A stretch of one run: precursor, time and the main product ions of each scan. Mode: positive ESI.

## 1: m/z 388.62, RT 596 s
{"peak_mz": [107.16,167.24,173.55,191.30,219.32,247.38,261.41,279.40,289.43,303.46,321.49,322.49,339.48,339.52,353.55,388.56],
 "relInt": [33.0,68.5,30.7,41.7,26.4,27.0,30.4,35.1,99.2,28.2,100.0,27.0,60.2,33.1,32.2,33.3]}

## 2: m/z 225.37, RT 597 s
{"peak_mz": [55.07,57.09,67.12,81.15,93.16,95.14,95.18,97.16,107.19,118.10,125.22,161.29,179.32,184.35,197.35,207.34,225.37,225.42],
 "relInt": [9.5,54.9,18.1,28.3,18.9,61.6,19.1,25.1,20.6,5.4,21.9,19.9,19.2,26.9,55.8,44.0,100.0,47.5]}

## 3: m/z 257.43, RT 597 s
{"peak_mz": [57.09,81.15,95.14,95.18,97.16,99.14,105.17,107.19,119.20,125.22,161.29,179.32,189.31,197.35,207.34,225.37],
 "relInt": [14.8,10.1,32.7,10.1,8.8,10.4,7.5,8.4,7.6,9.5,12.9,8.8,7.6,37.4,49.7,100.0]}

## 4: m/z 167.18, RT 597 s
{"peak_mz": [57.02,79.13,85.04,103.07,107.19,121.10,126.11,144.14,149.24,167.24,167.27],
 "relInt": [8.5,5.1,100.0,22.4,7.4,6.9,12.5,5.9,4.4,8.2,6.1]}

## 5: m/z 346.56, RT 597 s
{"peak_mz": [85.15,163.24,173.30,183.30,201.33,219.36,229.35,247.38,251.41,261.41,265.41,279.44,280.44,293.47,311.49,346.54,346.65],
 "relInt": [22.9,11.5,14.6,8.9,30.2,33.7,9.7,53.3,24.0,34.2,20.1,100.0,15.2,18.7,14.7,14.0,8.8]}

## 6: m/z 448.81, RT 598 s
{"peak_mz": [85.11,87.13,173.54,270.55,288.58,289.58,399.58,413.60,417.60,431.60,431.63,448.64,448.68,448.81],
 "relInt": [4.6,13.9,5.2,5.7,100.0,13.1,5.3,4.2,5.2,4.7,8.4,6.3,4.1,67.6]}

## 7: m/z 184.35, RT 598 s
{"peak_mz": [51.97,63.07,69.14,71.16,86.18,118.10,142.12,162.13,173.54,184.26,184.30,184.35],
 "relInt": [1.0,0.9,1.2,3.2,23.0,1.2,2.4,1.2,11.3,1.1,1.5,100.0]}

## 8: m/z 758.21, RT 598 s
{"peak_mz": [155.26,166.39,167.23,173.54,173.55,189.28,257.34,266.69,288.58,337.30,488.73,494.45,585.81,680.11,698.14,699.14,740.19,758.21],
 "relInt": [5.9,5.8,6.2,14.2,48.2,5.9,5.8,5.6,9.8,5.7,6.0,6.0,6.8,14.4,25.1,19.2,10.0,100.0]}

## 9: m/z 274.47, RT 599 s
{"peak_mz": [57.09,95.18,107.19,111.15,125.22,133.23,151.26,161.29,179.32,197.35,207.34,225.37,274.55],
 "relInt": [10.3,4.1,5.3,5.5,7.2,4.7,5.1,7.0,9.8,49.3,11.1,100.0,28.0]}

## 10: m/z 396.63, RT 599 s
{"peak_mz": [203.31,227.33,277.42,287.41,293.44,301.44,305.44,305.48,319.47,329.50,347.49,347.53,361.52,361.56,379.55,379.59],
 "relInt": [37.3,37.5,49.8,53.0,48.6,41.6,39.2,37.3,56.5,49.3,48.0,68.7,38.0,100.0,89.0,95.9]}

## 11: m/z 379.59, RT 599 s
{"peak_mz": [149.21,191.26,203.31,221.34,227.33,229.37,273.38,287.41,293.44,311.47,329.50,345.51,361.56,363.54,379.55,379.59],
 "relInt": [90.6,49.5,63.6,47.7,51.8,46.9,66.2,79.6,53.3,45.9,52.8,63.6,88.6,75.3,78.4,100.0]}

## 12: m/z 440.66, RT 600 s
{"peak_mz": [285.43,313.45,317.49,331.48,345.51,359.50,363.54,373.53,377.53,377.57,391.53,391.56,405.59,405.63,423.58,423.62,440.67],
 "relInt": [35.2,39.2,24.8,45.3,60.6,36.1,41.8,52.9,27.7,31.2,24.7,100.0,81.4,32.1,38.0,85.4,21.7]}

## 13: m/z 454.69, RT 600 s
{"peak_mz": [327.48,341.51,345.48,345.51,359.54,363.50,373.53,377.53,377.57,387.56,391.60,405.56,405.59,419.59,419.62,419.66,437.61,437.65],
 "relInt": [38.3,33.7,27.9,35.3,54.0,27.2,27.9,39.2,39.9,68.2,28.6,57.4,100.0,32.6,86.1,22.2,59.8,76.7]}

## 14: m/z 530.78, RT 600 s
{"peak_mz": [123.20,163.24,167.24,181.27,191.30,421.57,421.60,431.60,463.66,481.65,481.68,495.68,495.72,513.71,513.75,530.73,530.77,530.87],
 "relInt": [44.8,46.5,39.6,42.2,36.4,35.0,36.1,45.7,70.5,47.6,81.7,43.4,57.2,35.3,52.5,36.4,56.2,100.0]}

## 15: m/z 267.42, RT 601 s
{"peak_mz": [95.18,107.19,119.20,121.22,123.17,123.20,133.23,153.24,161.29,189.31,207.31,207.34,231.37,235.37,249.40,253.39,267.42],
 "relInt": [33.8,31.6,35.4,31.0,98.0,30.9,40.2,33.4,37.5,47.0,32.8,100.0,36.2,64.5,61.7,49.0,89.2]}

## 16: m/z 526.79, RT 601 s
{"peak_mz": [131.20,341.48,415.59,429.58,433.62,443.65,447.65,461.64,461.67,462.64,479.67,479.70,480.67,493.70,493.73,494.70,511.73,512.73],
 "relInt": [53.2,46.1,45.4,47.0,50.9,50.2,44.5,74.5,94.5,44.5,93.0,100.0,54.1,92.4,64.0,56.7,77.5,45.8]}

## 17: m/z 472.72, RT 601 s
{"peak_mz": [173.54,331.45,345.48,345.51,363.50,363.54,377.53,391.53,391.56,395.56,405.56,405.59,423.59,423.62,424.59,437.65,455.64,472.71],
 "relInt": [42.8,39.8,41.8,39.8,55.2,41.2,38.3,56.1,43.7,38.6,55.5,68.8,100.0,80.9,39.8,73.0,51.9,36.0]}

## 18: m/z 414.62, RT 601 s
{"peak_mz": [173.54,229.35,247.34,257.37,279.40,289.43,317.45,321.49,331.52,335.44,335.48,339.48,349.51,367.50,367.54,381.57],
 "relInt": [56.2,33.8,33.1,31.8,33.0,42.9,33.6,47.1,37.5,31.8,57.4,38.7,40.0,50.4,100.0,47.6]}

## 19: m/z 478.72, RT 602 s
{"peak_mz": [339.49,343.49,371.52,371.55,385.58,389.55,403.58,403.61,413.61,427.64,431.60,431.63,445.63,445.66,446.67,449.63,463.66,463.69],
 "relInt": [24.7,25.4,30.4,28.1,32.4,25.2,31.4,34.1,44.8,27.5,61.9,68.8,42.9,100.0,27.0,35.8,64.3,73.1]}

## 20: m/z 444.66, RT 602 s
{"peak_mz": [173.54,289.43,317.45,327.48,335.48,349.51,359.54,363.50,367.54,377.53,377.57,395.56,409.59,409.63,427.62,444.65],
 "relInt": [57.3,34.4,38.2,34.4,41.4,39.3,35.2,52.9,37.9,48.2,53.7,100.0,47.1,41.2,47.7,38.9]}

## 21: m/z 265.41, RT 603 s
{"peak_mz": [81.15,93.16,95.18,109.17,123.20,137.20,137.23,146.85,159.27,187.30,191.30,205.33,219.36,233.35,247.38,265.41,265.44],
 "relInt": [27.6,30.1,26.8,33.4,36.6,91.4,26.0,8.3,30.6,27.2,26.1,67.8,35.7,32.3,35.2,100.0,34.3]}

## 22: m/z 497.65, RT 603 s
{"peak_mz": [85.15,89.13,93.16,95.18,119.20,121.22,133.20,133.23,141.21,147.26,289.50,290.51,431.60,449.63,463.65,481.68,497.65,497.71],
 "relInt": [11.0,13.1,16.6,8.1,9.2,6.6,12.4,10.0,10.5,7.7,13.6,6.7,7.1,14.8,6.9,10.8,100.0,7.0]}

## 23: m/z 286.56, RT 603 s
{"peak_mz": [57.13,71.16,86.15,99.14,100.17,111.15,113.17,170.29,181.34,198.31,230.37,237.38,255.41,268.53,286.56,286.59],
 "relInt": [9.3,4.6,23.6,7.2,8.6,5.7,17.1,8.8,5.6,8.3,4.5,12.5,13.3,100.0,46.2,6.8]}

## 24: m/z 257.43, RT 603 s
{"peak_mz": [57.09,95.14,95.18,105.17,107.19,109.17,113.17,119.20,121.22,133.23,147.26,161.29,179.32,207.34,225.37,239.40],
 "relInt": [18.9,13.1,12.1,14.1,16.7,51.1,20.8,13.5,10.6,11.2,11.8,18.9,15.2,54.4,100.0,11.0]}

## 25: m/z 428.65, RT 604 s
{"peak_mz": [173.54,181.30,259.39,301.44,315.47,319.47,329.46,333.50,347.49,351.53,361.52,379.51,379.55,393.58,393.62,411.61],
 "relInt": [28.9,77.7,27.3,42.4,26.9,44.2,31.4,47.3,41.7,31.7,56.7,31.6,100.0,74.4,26.8,55.5]}

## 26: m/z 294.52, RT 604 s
{"peak_mz": [57.13,155.26,171.31],
 "relInt": [19.0,4.0,100.0]}

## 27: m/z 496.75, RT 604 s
{"peak_mz": [81.15,85.15,89.13,93.16,107.19,119.20,133.20,133.23,141.21,147.26,289.50,321.56,429.62,447.61,447.64,461.67,461.71,479.70],
 "relInt": [36.6,68.3,71.2,86.4,39.2,48.8,61.2,47.1,56.2,47.7,100.0,40.1,38.8,38.4,44.5,49.4,38.2,47.5]}

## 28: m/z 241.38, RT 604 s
{"peak_mz": [55.07,93.16,95.18,97.16,113.17,121.22,125.18,135.25,139.25,145.25,149.24,163.27,167.27,181.30,191.30,209.32,227.35],
 "relInt": [12.4,14.0,17.0,28.5,13.5,25.9,23.4,16.3,100.0,25.3,14.4,54.1,52.2,26.5,55.0,64.0,66.8]}

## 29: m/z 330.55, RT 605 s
{"peak_mz": [87.13,95.14,123.20,163.27,203.34,205.33,217.37,221.37,235.40,245.40,263.42,264.43,281.45,295.48,313.51,330.63],
 "relInt": [9.6,46.6,6.1,6.4,6.6,6.5,13.0,15.5,8.6,14.2,100.0,11.3,11.7,21.5,6.5,29.9]}

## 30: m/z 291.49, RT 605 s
{"peak_mz": [140.25,163.27,164.28,167.27,168.28,192.30,209.32,210.33,227.35,228.36,231.37,242.39,251.30,273.56,291.45,291.48,291.59],
 "relInt": [7.6,5.7,11.6,5.0,7.9,9.9,6.5,33.0,7.8,35.6,4.5,27.5,2.1,4.4,7.2,6.1,100.0]}

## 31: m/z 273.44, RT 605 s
{"peak_mz": [95.18,97.16,113.17,121.22,125.18,135.25,139.25,145.24,163.27,167.27,181.30,191.30,195.33,209.32,227.35,241.38],
 "relInt": [12.1,20.9,10.7,18.6,11.4,14.0,50.7,22.6,56.0,41.7,17.9,48.0,12.2,96.0,100.0,17.1]}

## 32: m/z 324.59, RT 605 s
{"peak_mz": [107.18,133.23,134.23,148.26,149.27,205.33,215.32,219.36,233.35,247.38,275.40,275.44,293.43,293.47,307.46,324.59],
 "relInt": [6.7,5.2,6.0,11.8,64.0,4.6,6.2,4.8,7.6,7.2,5.0,8.1,8.2,7.6,4.7,100.0]}

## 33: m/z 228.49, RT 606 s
{"peak_mz": [57.13,60.14,71.12,71.16,95.18,99.14,120.09,130.29,140.25,228.42,228.49],
 "relInt": [8.5,7.8,6.2,3.8,2.1,26.1,3.5,49.5,2.2,8.4,100.0]}

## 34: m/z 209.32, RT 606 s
{"peak_mz": [55.07,67.12,79.13,85.04,93.16,97.16,103.07,121.22,125.18,126.11,145.24,149.24,163.27,181.30,191.30,209.30,209.32,209.36],
 "relInt": [26.1,22.3,24.7,100.0,34.8,35.4,22.7,26.5,37.7,22.3,28.9,29.8,39.5,20.3,50.0,28.9,65.9,27.5]}

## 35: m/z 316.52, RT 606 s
{"peak_mz": [111.15,111.19,133.23,147.23,165.25,171.29,185.32,203.34,213.34,221.37,231.37,239.40,249.40,250.40,267.42,268.43],
 "relInt": [7.9,5.2,4.7,4.4,4.1,8.6,12.4,12.9,9.2,32.3,23.9,9.2,60.7,4.6,100.0,6.8]}

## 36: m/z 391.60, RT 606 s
{"peak_mz": [173.54,273.42,283.41,299.46,301.44,315.47,327.48,331.52,333.50,343.49,345.51,359.54,361.52,375.55,377.53,377.57],
 "relInt": [66.1,39.8,39.5,49.8,53.4,53.0,38.2,44.7,43.6,45.4,72.1,63.6,57.9,44.3,51.4,100.0]}

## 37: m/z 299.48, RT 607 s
{"peak_mz": [69.14,83.17,111.15,111.19,119.20,133.23,147.23,171.29,185.32,189.30,203.34,221.37,231.37,249.40,267.42,299.46],
 "relInt": [12.6,23.5,21.7,46.3,13.3,18.1,14.3,14.9,23.9,17.6,25.3,48.5,42.9,100.0,56.1,18.4]}

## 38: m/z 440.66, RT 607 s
{"peak_mz": [315.44,315.47,329.50,333.46,333.50,343.49,347.49,347.53,365.52,365.56,375.55,393.54,393.58,407.61,425.60,425.64],
 "relInt": [31.9,40.2,29.9,34.2,38.1,31.2,35.4,43.3,39.6,29.3,78.4,83.4,100.0,70.3,31.7,54.9]}

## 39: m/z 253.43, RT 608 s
{"peak_mz": [85.04,95.18,107.19,109.21,119.20,121.22,123.24,125.22,133.23,137.23,155.26,175.32,177.30,193.35,217.37,235.40,253.43],
 "relInt": [9.0,41.7,62.4,100.0,64.8,47.5,50.9,86.9,49.8,84.7,58.8,49.9,58.5,65.0,44.6,67.5,37.5]}

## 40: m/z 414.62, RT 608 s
{"peak_mz": [181.30,245.36,259.39,277.42,287.41,305.44,319.47,329.50,333.46,337.50,347.49,347.53,365.52,373.53,379.55,397.58],
 "relInt": [39.6,28.3,33.9,28.0,50.1,50.4,42.1,26.1,35.9,50.0,51.9,37.6,100.0,25.9,43.9,42.0]}

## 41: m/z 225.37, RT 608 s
{"peak_mz": [81.15,91.14,95.18,105.17,109.17,118.10,119.20,123.20,133.23,147.26,151.26,165.29,175.29,179.32,193.31,225.37,225.42],
 "relInt": [20.8,11.4,12.6,13.3,13.7,10.2,14.6,12.7,20.9,35.5,79.2,69.6,31.5,11.3,100.0,44.9,31.6]}

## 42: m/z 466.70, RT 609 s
{"peak_mz": [339.49,353.52,357.52,371.55,375.55,389.58,399.58,403.57,403.61,413.61,417.57,417.60,431.63,431.67,449.63,449.66,466.71,466.78],
 "relInt": [7.3,7.2,7.8,9.2,8.1,8.4,14.7,7.4,7.9,7.7,8.3,21.5,21.3,9.0,8.2,23.1,7.6,100.0]}

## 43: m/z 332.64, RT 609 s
{"peak_mz": [70.13,88.16,95.14,102.19,270.55,271.55,314.62,332.65],
 "relInt": [2.5,8.6,3.8,4.4,44.8,4.6,2.8,100.0]}

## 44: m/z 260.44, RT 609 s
{"peak_mz": [81.15,105.17,123.24,133.23,147.26,151.26,165.29,175.29,193.31,197.35,207.34,211.34,225.37,229.37,243.40],
 "relInt": [5.9,4.3,5.4,8.0,26.8,12.5,45.6,18.9,100.0,13.5,4.2,9.2,71.1,4.5,10.9]}

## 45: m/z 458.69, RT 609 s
{"peak_mz": [123.20,181.27,331.48,349.47,349.51,359.50,363.54,367.54,377.53,381.57,391.56,391.60,409.56,409.59,417.60,423.62,441.66,458.68],
 "relInt": [24.0,20.8,33.9,22.0,28.4,30.6,37.0,26.4,49.7,22.8,44.5,25.2,48.5,100.0,26.4,56.2,20.6,35.6]}

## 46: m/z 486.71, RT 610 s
{"peak_mz": [173.54,257.37,327.45,345.48,359.50,377.53,387.53,391.56,405.56,405.59,409.59,419.59,419.62,437.61,437.65,438.62,451.64,469.68],
 "relInt": [71.4,41.1,46.7,47.6,40.8,63.6,44.4,40.5,62.8,40.7,42.4,71.9,57.2,100.0,45.6,43.6,75.0,52.1]}

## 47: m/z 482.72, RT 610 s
{"peak_mz": [271.46,355.51,373.53,387.56,397.59,401.56,405.59,415.59,415.62,419.62,429.65,433.62,433.65,434.62,447.64,447.68,465.67,465.71],
 "relInt": [35.9,29.0,35.8,25.6,28.1,36.3,36.2,55.6,42.1,32.3,30.2,100.0,34.7,26.1,65.5,67.5,66.9,45.1]}

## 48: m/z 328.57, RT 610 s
{"peak_mz": [81.15,95.18,99.18,123.20,140.25,141.23,158.27,159.28,176.30,310.55,328.57],
 "relInt": [5.0,4.9,4.5,4.6,30.7,4.7,100.0,4.7,50.1,13.2,45.5]}

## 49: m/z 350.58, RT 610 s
{"peak_mz": [173.54,185.32,213.34,217.34,231.37,241.36,245.40,259.39,273.42,291.45,301.44,315.47,319.47,333.50,350.58,350.63],
 "relInt": [8.6,7.7,7.6,7.1,6.9,7.0,6.7,8.7,12.6,7.9,11.8,6.5,11.3,12.0,100.0,8.6]}

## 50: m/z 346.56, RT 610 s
{"peak_mz": [95.18,149.21,201.33,212.37,219.36,229.35,247.38,248.38,265.41,266.41,279.44,280.44,287.45,297.46,311.49,329.50,346.65],
 "relInt": [5.2,31.6,7.1,4.8,15.0,10.8,89.7,12.9,35.3,5.6,100.0,12.1,4.5,5.2,9.5,5.2,4.3]}

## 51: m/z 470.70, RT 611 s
{"peak_mz": [145.23,315.47,319.47,329.46,343.49,361.52,375.55,379.55,389.54,393.58,403.58,403.61,421.57,421.60,421.64,435.63,435.67,453.66],
 "relInt": [31.9,26.8,22.9,24.3,29.6,43.5,41.0,22.7,34.4,29.7,57.1,34.0,34.3,100.0,25.3,57.6,36.9,52.1]}

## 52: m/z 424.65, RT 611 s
{"peak_mz": [297.44,315.44,315.47,329.50,333.50,343.49,347.49,347.53,357.52,361.52,375.52,375.55,389.58,393.54,407.57,407.61,424.65],
 "relInt": [44.5,36.4,46.1,58.3,37.2,37.8,48.7,46.6,57.0,36.6,65.4,89.2,77.9,37.7,62.7,100.0,38.8]}

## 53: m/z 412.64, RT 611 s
{"peak_mz": [285.43,289.43,299.46,303.42,303.46,317.49,331.45,335.48,335.52,345.51,363.50,363.54,377.53,377.57,395.56,395.60],
 "relInt": [40.1,42.2,41.2,47.9,51.3,61.6,47.7,54.1,48.6,71.9,83.1,72.2,44.5,69.6,78.3,100.0]}

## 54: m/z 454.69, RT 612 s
{"peak_mz": [327.48,341.51,345.51,359.50,359.54,363.50,373.53,377.53,377.57,387.56,401.59,405.56,405.59,419.59,419.62,419.66,437.61,437.65],
 "relInt": [44.9,28.6,43.9,30.7,37.8,25.7,31.0,32.7,32.0,78.3,26.3,47.7,100.0,28.1,86.0,22.3,44.3,79.5]}

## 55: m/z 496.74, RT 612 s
{"peak_mz": [93.16,107.19,121.22,173.55,369.54,383.57,387.56,401.59,415.59,419.62,429.62,447.61,447.64,461.67,461.71,479.70,479.74,480.71],
 "relInt": [44.0,35.4,37.8,48.6,35.6,37.1,47.6,50.9,45.7,36.8,83.8,71.9,100.0,85.0,68.5,91.7,40.6,36.4]}

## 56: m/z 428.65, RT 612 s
{"peak_mz": [245.36,259.39,287.41,301.44,319.47,329.46,333.50,347.49,351.53,361.52,365.56,379.51,379.55,387.56,393.58,411.61],
 "relInt": [23.5,25.8,27.7,47.8,39.9,29.4,56.2,41.1,34.8,42.3,26.6,32.6,100.0,28.5,68.0,47.7]}

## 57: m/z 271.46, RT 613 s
{"peak_mz": [81.15,88.16,95.18,109.21,119.20,121.22,133.23,175.32,197.35,207.38,211.38,230.37,230.48,235.40,239.40,271.55],
 "relInt": [9.8,12.6,11.9,22.3,9.5,9.6,9.6,11.7,8.4,9.1,16.5,12.9,27.1,40.8,100.0,77.7]}

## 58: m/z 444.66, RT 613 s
{"peak_mz": [275.40,303.42,317.45,335.48,349.51,363.50,367.54,377.53,377.57,395.56,395.60,403.57,409.59,409.63,427.62,444.65,444.68],
 "relInt": [32.3,43.8,37.0,46.0,35.3,52.0,42.7,57.3,38.6,100.0,29.7,40.9,36.2,39.7,45.8,37.3,23.5]}

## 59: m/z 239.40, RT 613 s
{"peak_mz": [55.07,67.12,79.13,81.15,93.16,95.18,97.16,109.21,119.20,123.20,133.23,161.29,179.32,197.35,207.34,211.38,239.40],
 "relInt": [2.3,10.5,8.8,13.2,10.9,13.7,10.0,22.3,11.3,10.2,8.5,15.7,14.1,11.6,24.3,20.6,100.0]}

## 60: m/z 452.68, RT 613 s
{"peak_mz": [283.41,325.47,339.50,343.49,357.52,371.52,375.55,385.55,389.58,403.57,403.61,417.60,417.64,421.60,435.63,435.67,452.65,452.68],
 "relInt": [27.7,30.3,30.6,45.4,59.9,27.8,50.5,54.7,32.3,100.0,26.5,74.9,44.4,31.6,97.2,43.5,31.5,48.7]}

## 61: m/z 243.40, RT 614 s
{"peak_mz": [67.12,81.15,91.14,97.16,105.17,107.19,119.20,121.22,123.24,133.23,147.26,157.26,165.29,175.29,193.31,229.37],
 "relInt": [7.5,22.0,11.0,6.6,12.1,5.0,13.9,10.3,13.6,7.3,68.3,16.5,35.4,22.9,15.5,100.0]}

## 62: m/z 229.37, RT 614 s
{"peak_mz": [55.07,67.12,81.15,91.14,97.16,105.17,119.20,121.22,123.24,133.23,147.26,157.26,165.29,175.29,193.31,211.34,229.37],
 "relInt": [6.1,13.1,40.7,17.6,9.9,20.7,23.7,16.4,24.0,9.0,100.0,24.3,46.8,29.4,11.0,24.9,76.9]}

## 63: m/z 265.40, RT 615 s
{"peak_mz": [81.15,95.18,107.19,121.22,145.24,149.24,159.27,173.54,187.30,187.33,191.30,205.33,233.35,247.41,265.40,265.44],
 "relInt": [4.1,5.6,5.7,4.8,6.3,4.3,6.9,7.6,6.2,5.1,5.5,14.3,6.0,8.8,100.0,10.1]}

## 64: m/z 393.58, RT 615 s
{"peak_mz": [140.18,173.54,255.39,283.41,299.46,301.44,315.47,327.48,333.50,343.49,345.51,359.54,361.52,377.53,377.57,393.58,393.61],
 "relInt": [42.8,44.0,30.7,29.8,59.4,38.0,35.0,56.9,29.1,40.2,100.0,47.7,41.7,37.2,65.5,80.1,55.5]}

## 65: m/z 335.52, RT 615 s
{"peak_mz": [95.18,173.55,187.30,201.29,215.32,243.38,257.41,261.41,275.40,275.44,285.43,303.42,303.46,317.49,335.52,335.55],
 "relInt": [11.9,27.7,13.2,11.9,15.6,15.1,22.6,12.5,14.7,19.3,12.9,15.5,28.7,18.7,100.0,11.9]}

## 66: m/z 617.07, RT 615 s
{"peak_mz": [95.14,107.19,109.17,109.21,115.19,117.21,118.21,145.23,173.54,175.31,233.41,291.50,309.53,349.60,581.85,600.03,601.03,617.07],
 "relInt": [5.3,6.2,5.1,5.6,15.2,100.0,5.3,5.2,28.4,52.7,29.0,12.8,4.6,8.1,6.3,29.1,12.0,27.3]}

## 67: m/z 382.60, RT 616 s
{"peak_mz": [231.33,245.40,273.42,287.45,305.48,315.47,319.51,323.51,329.50,333.46,333.50,347.53,365.52,365.56,366.56,382.60],
 "relInt": [16.7,20.7,16.8,28.2,30.6,34.1,24.5,21.4,16.7,16.8,36.2,100.0,18.7,96.0,19.8,30.2]}

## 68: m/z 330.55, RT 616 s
{"peak_mz": [81.15,95.18,107.19,121.22,123.20,133.23,151.22,199.35,217.37,235.40,245.40,263.42,281.45,295.48,299.48,313.51],
 "relInt": [21.2,43.6,19.5,19.4,34.6,21.4,28.4,39.0,57.0,97.1,41.8,90.2,100.0,20.9,25.3,27.8]}

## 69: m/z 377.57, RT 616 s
{"peak_mz": [127.20,151.22,183.28,187.28,215.34,257.41,285.43,299.46,317.49,327.48,345.51,359.54,361.52,361.56,377.53,377.57],
 "relInt": [28.3,70.0,34.3,35.4,39.4,30.0,41.2,100.0,31.4,72.4,80.3,35.7,33.5,31.9,58.6,86.4]}

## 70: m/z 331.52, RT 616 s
{"peak_mz": [69.14,81.15,95.18,109.21,111.23,149.21,159.24,218.38,236.41,264.43,271.40,282.46,313.49,314.52,331.48,331.52],
 "relInt": [33.9,24.1,33.3,45.4,26.6,23.3,28.1,24.9,53.2,51.5,24.4,58.8,37.8,20.7,30.4,100.0]}

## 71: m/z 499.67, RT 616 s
{"peak_mz": [81.15,95.18,121.22,127.24,149.24,175.29,291.52,293.54,323.58,339.57,419.58,433.61,451.61,451.64,465.67,483.70,499.67,499.73],
 "relInt": [8.1,21.0,7.1,5.8,9.3,10.2,10.6,12.4,12.6,9.1,6.6,9.6,6.0,12.4,9.0,6.1,100.0,18.6]}

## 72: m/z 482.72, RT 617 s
{"peak_mz": [357.49,357.52,375.52,385.55,389.58,399.58,403.54,403.57,407.57,407.61,417.60,435.60,435.63,436.60,436.64,449.66,449.70,467.69],
 "relInt": [38.2,44.1,29.3,35.0,41.4,28.6,31.4,33.6,38.6,32.8,68.1,57.8,100.0,29.1,32.2,79.0,45.3,48.5]}

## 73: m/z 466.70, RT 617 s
{"peak_mz": [173.54,339.50,357.52,371.55,389.58,399.58,403.61,417.57,417.60,431.63,431.67,435.63,449.63,449.66,449.70,450.67,466.67,466.71],
 "relInt": [37.2,33.8,40.3,49.6,40.9,61.8,30.2,29.2,80.5,81.8,40.5,29.1,36.2,100.0,45.6,27.8,32.1,36.3]}

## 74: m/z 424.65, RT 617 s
{"peak_mz": [193.24,229.37,297.44,315.47,329.46,329.50,333.50,347.49,347.53,357.52,361.56,375.52,375.55,389.58,393.58,407.57,407.61,424.66],
 "relInt": [23.2,43.2,36.7,46.6,35.0,53.0,35.2,37.4,47.3,60.1,34.0,55.6,100.0,65.6,37.6,58.3,99.8,39.4]}

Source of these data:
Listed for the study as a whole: Synechococcus, environmental samples
Mass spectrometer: Orbitrap ID-X
Study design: Interlaboratory comparison of LC-MS analysis of marine dissolved organic matter and algal extracts. Samples include algal extracts (A), a mixture (M), and dilutions/mixtures thereof, with blanks and QC mixes measured in triplicate in positive mode.
Method: Orbitrap ID-X, positive mode, MS2
Extract: PPL solid-phase extraction
Project: DOM Interlab-LCMS 2021 - lab13
Repository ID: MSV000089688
